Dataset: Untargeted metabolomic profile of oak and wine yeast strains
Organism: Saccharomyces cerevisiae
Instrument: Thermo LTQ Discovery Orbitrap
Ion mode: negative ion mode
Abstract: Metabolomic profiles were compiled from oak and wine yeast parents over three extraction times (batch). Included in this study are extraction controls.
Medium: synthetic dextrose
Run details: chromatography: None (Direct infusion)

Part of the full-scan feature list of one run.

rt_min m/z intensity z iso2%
0.31 655.631 4.4e5 - -
0.31 366.108 9.9e4 - -
0.31 163.891 7.4e4 - -
0.31 352.935 7.3e4 - -
0.31 163.868 5.5e4 - -
0.31 163.857 5.3e4 - -
0.31 244.893 4.6e4 - -
0.31 139.017 4.0e4 - -
0.31 234.872 3.9e4 - -
0.31 72.811 1.9e4 - -
0.32 655.803 3.0e5 - -
0.32 655.518 2.1e5 - -
0.32 173.105 9.0e4 - -
0.32 272.828 5.2e4 - -
0.32 190.882 4.5e4 - -
0.33 655.298 2.2e5 - -
0.33 157.064 1.3e5 - -
0.33 72.842 7.3e4 - -
0.33 163.887 6.9e4 - -
0.33 72.815 5.9e4 - -
0.33 195.702 5.7e4 - -
0.33 72.838 5.2e4 - -
0.33 94.981 4.4e4 - -
0.33 700.054 4.2e4 - -
0.33 170.970 3.2e4 - -
0.34 326.588 2.0e5 - -
0.34 163.918 1.2e5 - -
0.34 163.954 8.9e4 - -
0.34 163.906 6.4e4 - -
0.34 72.853 5.7e4 - -
0.34 307.084 3.4e4 - -
0.35 326.579 2.2e5 - -
0.35 115.017 1.2e5 - -
0.35 163.957 8.5e4 - -
0.35 163.964 7.8e4 - -
0.35 336.817 6.1e4 - -
0.35 211.060 4.5e4 - -
0.35 656.184 2.0e5 - -
0.35 357.170 3.3e4 - -
0.36 236.861 2.5e5 - -
